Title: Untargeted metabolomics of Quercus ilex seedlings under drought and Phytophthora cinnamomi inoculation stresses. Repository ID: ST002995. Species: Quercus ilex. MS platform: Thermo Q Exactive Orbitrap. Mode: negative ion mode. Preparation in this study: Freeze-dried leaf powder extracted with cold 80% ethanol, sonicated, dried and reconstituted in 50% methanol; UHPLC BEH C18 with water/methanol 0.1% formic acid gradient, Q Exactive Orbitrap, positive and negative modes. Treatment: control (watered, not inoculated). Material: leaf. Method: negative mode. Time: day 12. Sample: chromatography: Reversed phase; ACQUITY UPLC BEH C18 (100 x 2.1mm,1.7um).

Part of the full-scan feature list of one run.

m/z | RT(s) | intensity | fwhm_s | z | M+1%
439.1063 | 252 | 7.3e5 | 3 | - | -
343.0820 | 252 | 7.2e5 | 3 | - | -
257.1505 | 252 | 7.1e5 | 3 | - | -
859.0741 | 252 | 6.9e5 | 3 | 2 | 94
783.0683 | 252 | 6.7e5 | 8 | 2 | 54
650.0727 | 252 | 5.6e5 | 3 | - | -
287.0560 | 252 | 3.6e6 | 3 | 1 | 13
303.0508 | 252 | 2.5e6 | 4 | 1 | 16
413.1663 | 252 | 1.4e6 | 6 | - | -
675.1113 | 252 | 1.4e6 | 3 | - | -
389.1451 | 252 | 1.0e6 | 3 | - | -
285.0403 | 252 | 1.0e6 | 3 | - | -
135.0450 | 252 | 8.4e5 | 3 | - | -
447.1143 | 252 | 7.4e5 | 4 | - | -
417.1401 | 252 | 6.9e5 | 4 | - | -
381.1763 | 252 | 6.5e5 | 3 | - | -
801.0790 | 252 | 5.7e5 | 3 | - | -
796.1641 | 252 | 5.7e5 | 7 | 2 | 78
588.0648 | 252 | 5.3e5 | 3 | 2 | 76
645.1235 | 252 | 5.3e5 | 3 | - | -
575.1190 | 252 | 5.2e5 | 8 | - | -
633.0729 | 253 | 2.5e6 | 4 | 2 | 53
347.0769 | 253 | 1.4e6 | 3 | - | -
581.0911 | 253 | 1.1e6 | 2 | - | -
551.0389 | 253 | 1.0e6 | 4 | 2 | 64
597.1069 | 253 | 9.9e5 | 3 | - | -
499.0861 | 253 | 7.2e5 | 3 | - | -
469.0972 | 253 | 5.4e5 | 6 | 1 | 23
329.0875 | 254 | 3.1e6 | 3 | 1 | 12
437.1088 | 254 | 2.6e6 | 3 | - | -
421.1118 | 254 | 1.8e6 | 3 | - | -
391.1221 | 254 | 1.8e6 | 3 | - | -
375.0929 | 254 | 1.7e6 | 3 | - | -
483.0781 | 254 | 1.7e6 | 3 | - | -
327.1083 | 254 | 1.5e6 | 3 | 1 | 17
652.1325 | 254 | 1.1e6 | 4 | 2 | 78
427.0645 | 254 | 8.9e5 | 3 | - | -
443.0803 | 254 | 6.6e5 | 3 | - | -
449.2027 | 254 | 5.9e5 | 4 | - | -
439.1607 | 255 | 3.9e6 | 3 | 1 | 26
584.1054 | 255 | 1.5e6 | 3 | - | -
501.1827 | 255 | 8.4e5 | 3 | - | -
449.0724 | 255 | 8.0e5 | 6 | 1 | 22
457.1714 | 255 | 7.9e5 | 3 | - | -
963.1749 | 255 | 6.7e5 | 3 | 1 | 59
225.0767 | 255 | 5.9e5 | 3 | - | -
746.0934 | 255 | 5.6e5 | 3 | 1 | 74
299.0770 | 255 | 5.3e5 | 3 | - | -
860.0816 | 256 | 1.4e6 | 3 | - | -
407.1345 | 256 | 1.0e6 | 5 | 1 | 21
389.0877 | 256 | 6.1e5 | 3 | - | -
403.1243 | 257 | 3.6e6 | 3 | - | -
431.1556 | 257 | 3.1e6 | 3 | - | -
405.0857 | 257 | 2.7e6 | 3 | - | -
181.0506 | 257 | 2.4e6 | 3 | - | -
542.0335 | 257 | 1.4e6 | 6 | 2 | 48
359.0981 | 257 | 9.1e5 | 4 | - | -
425.1452 | 257 | 8.7e5 | 3 | - | -
858.0659 | 257 | 7.6e5 | 3 | 2 | 90
286.0120 | 257 | 7.6e5 | 3 | - | -
477.1616 | 257 | 7.5e5 | 3 | - | -
593.1302 | 257 | 7.4e5 | 3 | - | -
307.0092 | 257 | 5.5e5 | 4 | - | -
400.1012 | 257 | 5.3e5 | 3 | - | -
341.0874 | 257 | 5.1e5 | 5 | - | -
469.1713 | 258 | 3.3e6 | 3 | 1 | 24
611.0677 | 258 | 5.7e5 | 3 | 2 | 63
465.1035 | 258 | 5.1e5 | 4 | - | -
689.1508 | 258 | 5.1e5 | 5 | - | -
485.0913 | 258 | 8.7e5 | 3 | - | -
625.1025 | 258 | 7.5e5 | 2 | - | -
249.1342 | 258 | 6.0e5 | 3 | - | -
487.1456 | 258 | 4.8e5 | 3 | - | -
567.0964 | 259 | 3.0e6 | 4 | 1 | 23
285.1342 | 259 | 2.5e6 | 3 | - | -
177.0192 | 259 | 2.4e6 | 4 | 1 | 10
551.0806 | 259 | 1.8e6 | 4 | 1 | 20
527.1402 | 259 | 1.5e6 | 3 | - | -
557.1508 | 259 | 1.1e6 | 3 | - | -
827.1230 | 259 | 9.7e5 | 2 | - | -
521.0908 | 259 | 9.1e5 | 4 | - | -
822.0997 | 259 | 7.2e5 | 3 | 2 | 55
447.1637 | 259 | 5.1e5 | 3 | - | -
382.1141 | 260 | 3.9e6 | 3 | 1 | 20
121.0293 | 260 | 3.8e6 | 3 | 1 | 7
445.1349 | 260 | 2.7e6 | 3 | - | -
860.0817 | 260 | 2.7e6 | 4 | 2 | 84
511.1087 | 260 | 1.6e6 | 3 | - | -
489.0805 | 260 | 9.1e5 | 4 | - | -
467.0359 | 260 | 5.5e5 | 6 | - | -
175.0610 | 261 | 1.5e6 | 4 | - | -
650.0732 | 261 | 1.1e6 | 6 | 2 | 54
417.1400 | 261 | 8.1e5 | 3 | - | -
461.1122 | 261 | 6.0e5 | 4 | - | -
647.1979 | 262 | 3.3e6 | 6 | 1 | 33
541.1691 | 262 | 2.5e6 | 3 | 1 | 27
579.1501 | 262 | 2.3e6 | 3 | - | -
511.1793 | 262 | 2.0e6 | 3 | - | -
677.2082 | 262 | 6.0e5 | 6 | - | -
557.1856 | 262 | 5.6e5 | 4 | - | -
635.0888 | 262 | 5.3e5 | 3 | - | -
453.1610 | 262 | 4.9e5 | 3 | - | -
165.0191 | 263 | 2.3e6 | 3 | - | -
112.9815 | 263 | 1.8e6 | 17 | - | -
954.0975 | 263 | 1.3e6 | 3 | 2 | 82
631.2028 | 263 | 1.1e6 | 3 | - | -
523.1664 | 263 | 9.9e5 | 2 | - | -
257.1506 | 263 | 6.2e5 | 3 | - | -
455.1558 | 263 | 5.3e5 | 7 | - | -
785.0839 | 263 | 2.4e6 | 10 | 2 | 59
409.0597 | 263 | 1.8e6 | 3 | - | -
449.1088 | 263 | 1.8e6 | 3 | - | -
784.0759 | 263 | 1.3e6 | 3 | 2 | 65
535.0856 | 263 | 1.2e6 | 3 | - | -
299.0406 | 263 | 1.1e6 | 3 | - | -
652.1325 | 263 | 1.0e6 | 8 | 2 | 72
435.0932 | 263 | 9.4e5 | 4 | - | -
495.1145 | 263 | 6.9e5 | 2 | - | -
505.0963 | 263 | 6.6e5 | 3 | - | -
183.0297 | 263 | 5.8e5 | 5 | - | -
325.1402 | 263 | 5.3e5 | 3 | - | -
483.1140 | 264 | 4.9e6 | 3 | - | -
391.1245 | 264 | 3.7e6 | 3 | - | -
686.1510 | 264 | 7.2e5 | 3 | - | -
597.1067 | 264 | 7.1e5 | 7 | - | -
686.0651 | 264 | 6.8e5 | 3 | 2 | 63
384.1450 | 265 | 4.6e6 | 4 | 1 | 24
709.0785 | 265 | 4.0e6 | 3 | 2 | 69
501.1826 | 265 | 2.8e6 | 3 | 1 | 21
729.1456 | 265 | 2.6e6 | 3 | 1 | 41
453.0674 | 265 | 1.6e6 | 4 | 1 | 25
169.0141 | 265 | 1.5e6 | 6 | - | -
861.0890 | 265 | 1.4e6 | 4 | 2 | 78
673.1125 | 265 | 1.4e6 | 3 | 2 | 56
425.1665 | 265 | 8.8e5 | 4 | - | -
430.1506 | 265 | 8.4e5 | 4 | - | -
482.1219 | 265 | 7.4e5 | 4 | - | -
358.1296 | 265 | 5.7e5 | 8 | - | -
325.0926 | 266 | 3.2e6 | 3 | 1 | 16
417.1402 | 266 | 1.8e6 | 3 | - | -
401.0876 | 266 | 1.6e6 | 3 | - | -
307.0094 | 266 | 1.1e6 | 3 | - | -
247.0245 | 266 | 1.0e6 | 3 | - | -
288.9990 | 266 | 9.4e5 | 3 | - | -
538.0554 | 266 | 8.8e5 | 3 | 2 | 48
245.0090 | 266 | 6.8e5 | 3 | - | -
455.1770 | 266 | 5.5e5 | 7 | 1 | 28
423.0694 | 266 | 5.2e5 | 3 | - | -
576.0530 | 266 | 5.1e5 | 3 | - | -
429.1035 | 267 | 3.5e6 | 3 | - | -
415.1244 | 267 | 2.7e6 | 4 | 1 | 20
175.0610 | 267 | 1.1e6 | 3 | - | -
451.2184 | 267 | 7.8e5 | 4 | 1 | 23
243.0484 | 267 | 6.4e5 | 3 | - | -
625.1036 | 267 | 5.1e5 | 3 | - | -
355.1032 | 268 | 4.2e6 | 3 | 1 | 15
112.9815 | 268 | 1.9e6 | 14 | - | -
508.1005 | 268 | 1.0e6 | 3 | 2 | 55
436.0880 | 268 | 8.8e5 | 3 | - | -
361.0927 | 268 | 8.3e5 | 4 | 1 | 16
573.1822 | 268 | 7.6e5 | 4 | 1 | 32
395.1345 | 268 | 5.1e5 | 4 | - | -
383.1558 | 268 | 5.0e5 | 3 | - | -
445.0539 | 268 | 4.9e5 | 3 | - | -
523.1663 | 268 | 2.8e6 | 4 | 1 | 23
635.0888 | 268 | 2.6e6 | 4 | 1 | 30
393.1765 | 268 | 1.2e6 | 4 | - | -
593.1300 | 268 | 1.1e6 | 4 | 1 | 38
359.0019 | 268 | 6.2e5 | 3 | - | -
587.5587 | 269 | 5.8e5 | 3 | - | -
609.0522 | 269 | 5.5e5 | 3 | 2 | 68
601.0542 | 269 | 5.4e5 | 3 | 2 | 64
309.1189 | 269 | 5.1e5 | 4 | - | -
437.1086 | 270 | 1.4e6 | 4 | - | -
503.1769 | 270 | 1.2e6 | 3 | - | -
469.0047 | 270 | 1.1e6 | 4 | - | -
431.1193 | 270 | 1.1e6 | 4 | 1 | 17
631.2029 | 270 | 6.8e5 | 4 | - | -
409.1712 | 270 | 6.5e5 | 8 | 1 | 21
645.1222 | 271 | 3.8e6 | 3 | 1 | 35
407.0981 | 271 | 3.7e6 | 3 | 1 | 24
576.1264 | 271 | 2.7e6 | 4 | 2 | 58
691.1278 | 271 | 1.6e6 | 3 | 1 | 44
575.1189 | 271 | 1.4e6 | 4 | - | -
357.1189 | 271 | 1.2e6 | 3 | - | -
419.0982 | 271 | 9.3e5 | 5 | 1 | 25
613.1118 | 271 | 8.7e5 | 3 | - | -
373.0926 | 271 | 8.2e5 | 5 | 1 | 21
395.1919 | 271 | 7.7e5 | 4 | 1 | 22
599.1158 | 271 | 7.2e5 | 3 | - | -
697.0943 | 271 | 7.1e5 | 3 | 1 | 30
443.1768 | 271 | 6.6e5 | 3 | - | -
623.1403 | 271 | 6.0e5 | 3 | - | -
377.1450 | 271 | 5.6e5 | 3 | - | -
695.0710 | 271 | 5.2e5 | 3 | - | -
425.1664 | 272 | 4.2e6 | 4 | 1 | 20
199.0975 | 272 | 1.9e6 | 4 | - | -
341.1238 | 272 | 1.6e6 | 3 | - | -
491.1227 | 272 | 7.2e5 | 3 | - | -
300.1087 | 273 | 2.8e6 | 3 | - | -
453.1613 | 273 | 2.3e6 | 3 | - | -
323.1344 | 273 | 1.1e6 | 3 | - | -
207.9310 | 273 | 1.0e6 | 98 | - | -
499.0648 | 273 | 1.0e6 | 2 | - | -
389.0876 | 273 | 8.0e5 | 9 | 1 | 21
417.1402 | 273 | 5.6e5 | 3 | - | -
423.0696 | 273 | 5.1e5 | 3 | - | -
541.1923 | 273 | 4.5e6 | 4 | 1 | 27
319.0820 | 273 | 3.3e6 | 3 | 1 | 17
861.0889 | 273 | 3.2e6 | 4 | 2 | 94
541.2136 | 273 | 2.7e6 | 3 | 1 | 23
241.1080 | 273 | 2.3e6 | 4 | - | -
541.0256 | 273 | 1.9e6 | 3 | 2 | 58
459.1507 | 273 | 1.2e6 | 4 | 1 | 25
784.0759 | 273 | 1.1e6 | 4 | 2 | 66
466.0281 | 273 | 1.1e6 | 4 | 2 | 63
403.1242 | 273 | 8.3e5 | 4 | - | -
571.2030 | 273 | 7.6e5 | 3 | - | -
433.0755 | 273 | 6.5e5 | 3 | - | -
436.0878 | 273 | 6.4e5 | 3 | - | -
287.0559 | 273 | 5.9e5 | 3 | - | -
639.1689 | 273 | 5.6e5 | 2 | - | -
395.1192 | 273 | 5.5e5 | 3 | - | -
471.1498 | 273 | 5.2e5 | 7 | - | -
551.0388 | 274 | 4.6e6 | 3 | 2 | 49
337.0927 | 274 | 2.7e6 | 3 | - | -
409.1502 | 274 | 2.4e6 | 3 | 1 | 21
429.1025 | 274 | 2.1e6 | 3 | - | -
112.9815 | 274 | 2.1e6 | 20 | - | -
439.1220 | 274 | 1.6e6 | 3 | - | -
423.1060 | 274 | 1.5e6 | 3 | - | -
587.1978 | 274 | 1.1e6 | 3 | - | -
427.1455 | 274 | 8.3e5 | 3 | - | -
349.0926 | 274 | 5.0e5 | 3 | - | -
399.0930 | 274 | 4.8e5 | 3 | - | -
305.0698 | 275 | 3.9e6 | 3 | 1 | 11
467.1192 | 275 | 2.1e6 | 3 | 1 | 24
217.0504 | 275 | 2.0e6 | 4 | - | -
439.1607 | 275 | 1.4e6 | 4 | 1 | 23
323.0325 | 275 | 1.3e6 | 3 | - | -
176.9358 | 275 | 6.1e5 | 92 | - | -
417.1037 | 275 | 5.9e5 | 3 | - | -
477.0673 | 276 | 4.0e6 | 5 | 1 | 23
407.1168 | 276 | 3.7e6 | 3 | 1 | 15
215.0349 | 276 | 3.1e6 | 4 | - | -
327.0718 | 276 | 2.8e6 | 3 | 1 | 17
403.1607 | 276 | 2.3e6 | 3 | - | -
617.0495 | 276 | 1.4e6 | 3 | 2 | 54
229.0691 | 276 | 1.3e6 | 3 | - | -
413.0829 | 276 | 1.2e6 | 3 | - | -
419.1558 | 276 | 9.2e5 | 3 | - | -
377.1239 | 276 | 9.2e5 | 3 | - | -
259.0586 | 276 | 8.8e5 | 3 | - | -
393.0493 | 276 | 7.9e5 | 3 | - | -
635.0888 | 276 | 7.6e5 | 3 | - | -
473.1660 | 276 | 6.0e5 | 3 | - | -
503.1770 | 277 | 2.0e6 | 2 | - | -
611.0674 | 277 | 1.3e6 | 4 | 2 | 51
469.1712 | 277 | 1.1e6 | 3 | 1 | 33
485.1875 | 277 | 1.0e6 | 3 | - | -
583.1640 | 277 | 9.7e5 | 3 | - | -
468.0437 | 277 | 9.4e5 | 3 | - | -
469.1508 | 277 | 8.3e5 | 4 | - | -
599.1798 | 277 | 8.2e5 | 3 | - | -
583.2021 | 277 | 7.8e5 | 7 | 1 | 34
403.0644 | 278 | 2.7e6 | 3 | - | -
335.0770 | 278 | 2.1e6 | 3 | - | -
387.0485 | 278 | 1.5e6 | 3 | - | -
357.0588 | 278 | 1.3e6 | 3 | - | -
453.1028 | 278 | 7.9e5 | 6 | - | -
239.0560 | 278 | 7.1e5 | 4 | - | -
391.1607 | 278 | 6.6e5 | 4 | - | -
501.1768 | 278 | 6.5e5 | 6 | - | -
639.1697 | 278 | 6.1e5 | 3 | - | -
402.1403 | 278 | 5.7e5 | 3 | - | -
325.0481 | 278 | 5.0e5 | 3 | - | -
1017.2089 | 278 | 4.9e5 | 3 | - | -
541.1923 | 278 | 4.6e6 | 4 | 1 | 29
353.1451 | 278 | 3.5e6 | 3 | 1 | 16
168.9892 | 278 | 2.1e6 | 4 | - | -
587.1979 | 278 | 1.2e6 | 3 | 1 | 30
429.1401 | 278 | 1.2e6 | 4 | 1 | 17
212.9791 | 278 | 1.1e6 | 4 | - | -
447.1507 | 278 | 9.7e5 | 3 | - | -
435.0932 | 278 | 8.6e5 | 3 | - | -
508.1007 | 278 | 7.8e5 | 3 | - | -
499.1609 | 278 | 7.3e5 | 7 | - | -
411.1871 | 278 | 6.9e5 | 4 | - | -
535.0855 | 278 | 6.7e5 | 3 | - | -
179.0349 | 278 | 6.6e5 | 5 | - | -
387.1297 | 278 | 5.9e5 | 4 | - | -
431.1542 | 278 | 5.9e5 | 3 | - | -
431.1194 | 278 | 5.8e5 | 4 | - | -
491.1223 | 278 | 5.7e5 | 4 | - | -
461.1434 | 278 | 5.4e5 | 5 | - | -
609.1808 | 278 | 4.9e5 | 3 | - | -
449.2028 | 279 | 1.6e6 | 4 | - | -
860.0814 | 279 | 1.1e6 | 8 | 2 | 83
159.0661 | 279 | 6.8e5 | 3 | - | -
395.1920 | 279 | 6.2e5 | 4 | - | -
285.1343 | 279 | 4.8e5 | 5 | - | -
413.1663 | 280 | 2.1e6 | 3 | - | -
521.1871 | 280 | 1.4e6 | 3 | - | -
375.1657 | 280 | 1.3e6 | 3 | - | -
227.0924 | 280 | 1.1e6 | 3 | - | -
467.0358 | 280 | 9.2e5 | 6 | 2 | 39
341.1239 | 280 | 7.6e5 | 3 | - | -
425.0148 | 280 | 5.8e5 | 3 | - | -
872.0804 | 281 | 1.2e6 | 6 | 2 | 80
547.0858 | 281 | 9.5e5 | 3 | - | -
363.1195 | 281 | 9.3e5 | 3 | - | -
481.0985 | 281 | 8.3e5 | 3 | - | -
910.0778 | 281 | 7.2e5 | 7 | 2 | 98
935.0793 | 281 | 6.9e5 | 5 | 2 | 67
177.0192 | 281 | 6.3e5 | 3 | - | -
585.1591 | 281 | 4.9e5 | 4 | - | -
543.1928 | 282 | 4.4e6 | 4 | 1 | 25
471.1717 | 282 | 2.7e6 | 4 | 1 | 21
351.1293 | 282 | 2.4e6 | 3 | - | -
361.0928 | 282 | 2.2e6 | 3 | - | -
391.1010 | 282 | 1.9e6 | 3 | - | -
189.0767 | 282 | 1.8e6 | 4 | - | -
361.1112 | 282 | 1.8e6 | 3 | - | -
465.1223 | 282 | 1.5e6 | 3 | - | -
399.0355 | 282 | 1.2e6 | 3 | - | -
407.1168 | 282 | 1.1e6 | 3 | - | -
709.0783 | 282 | 1.0e6 | 6 | 2 | 82
325.0927 | 282 | 9.1e5 | 3 | - | -
865.1980 | 282 | 9.1e5 | 12 | 1 | 43
517.0956 | 282 | 8.1e5 | 4 | - | -
377.1450 | 282 | 7.4e5 | 3 | - | -
463.1461 | 282 | 6.4e5 | 5 | - | -
325.1136 | 282 | 5.9e5 | 4 | - | -
463.1821 | 283 | 4.4e6 | 3 | 1 | 20
425.1663 | 283 | 4.1e6 | 8 | 1 | 18
459.1507 | 283 | 2.6e6 | 2 | 1 | 22
441.0823 | 283 | 2.3e6 | 5 | 1 | 22
435.1293 | 283 | 1.8e6 | 3 | - | -
553.1536 | 283 | 1.3e6 | 3 | - | -
569.1696 | 283 | 1.3e6 | 3 | - | -
417.1402 | 283 | 7.7e5 | 5 | - | -
323.0406 | 283 | 7.7e5 | 3 | - | -
379.1606 | 283 | 6.7e5 | 6 | 1 | 17
480.0909 | 283 | 5.7e5 | 3 | - | -
481.1348 | 283 | 5.5e5 | 3 | - | -
493.1535 | 283 | 5.2e5 | 5 | - | -
451.2185 | 283 | 2.0e6 | 3 | 1 | 25
591.1869 | 283 | 1.9e6 | 3 | 1 | 33
796.0748 | 283 | 1.9e6 | 4 | 2 | 86
834.0725 | 283 | 1.8e6 | 3 | 2 | 76
527.0645 | 283 | 1.5e6 | 2 | - | -
475.1454 | 283 | 1.0e6 | 3 | - | -
784.0764 | 283 | 7.7e5 | 4 | 2 | 108
315.1196 | 283 | 7.0e5 | 5 | - | -
879.2140 | 283 | 5.8e5 | 3 | - | -
373.1500 | 284 | 3.0e6 | 3 | 1 | 16
107.0501 | 284 | 1.9e6 | 3 | - | -
409.1712 | 284 | 5.9e5 | 6 | - | -
437.1452 | 284 | 5.3e5 | 4 | - | -
515.2338 | 284 | 5.1e5 | 3 | - | -
199.0974 | 285 | 2.4e6 | 3 | - | -
393.1764 | 285 | 2.2e6 | 4 | 1 | 24
391.1220 | 285 | 2.2e6 | 3 | - | -
421.1115 | 285 | 2.1e6 | 3 | - | -
521.1870 | 285 | 1.8e6 | 4 | 1 | 20
353.1215 | 285 | 1.7e6 | 3 | - | -
239.1288 | 285 | 1.3e6 | 3 | - | -
387.1294 | 285 | 1.1e6 | 3 | - | -
453.1763 | 285 | 8.1e5 | 3 | - | -
337.1055 | 285 | 8.1e5 | 3 | - | -
225.0766 | 285 | 7.9e5 | 3 | - | -
397.1711 | 285 | 7.2e5 | 3 | - | -
443.0934 | 285 | 5.9e5 | 3 | - | -
275.1054 | 285 | 5.3e5 | 3 | - | -
455.1771 | 285 | 4.9e5 | 7 | - | -
595.1641 | 285 | 4.8e5 | 3 | - | -
533.1871 | 286 | 2.3e6 | 4 | 1 | 32
121.0292 | 286 | 7.2e5 | 5 | - | -
305.1240 | 286 | 6.8e5 | 3 | - | -
936.0871 | 287 | 4.2e6 | 3 | 2 | 88
447.1507 | 287 | 2.5e6 | 5 | 1 | 25
409.0596 | 287 | 2.2e6 | 3 | - | -
487.1818 | 287 | 9.9e5 | 3 | - | -
637.1380 | 287 | 9.1e5 | 3 | - | -
395.1920 | 287 | 6.1e5 | 9 | - | -
947.0776 | 287 | 5.6e5 | 4 | - | -
337.0927 | 288 | 4.5e6 | 4 | 1 | 17
157.0504 | 288 | 2.4e6 | 4 | - | -
517.1918 | 288 | 1.6e6 | 4 | - | -
398.0879 | 288 | 1.2e6 | 4 | - | -
329.0876 | 288 | 6.7e5 | 3 | - | -
552.0466 | 288 | 6.6e5 | 3 | 2 | 64
399.0923 | 288 | 5.9e5 | 4 | - | -
269.1505 | 288 | 5.2e5 | 5 | - | -
209.0818 | 288 | 4.7e6 | 3 | 1 | 12
164.9568 | 288 | 4.6e6 | 39 | - | -
407.0981 | 288 | 3.2e6 | 3 | 1 | 22
541.1922 | 288 | 2.8e6 | 4 | 1 | 27
248.9602 | 288 | 2.3e6 | 5 | - | -
627.2292 | 288 | 2.2e6 | 4 | 1 | 28
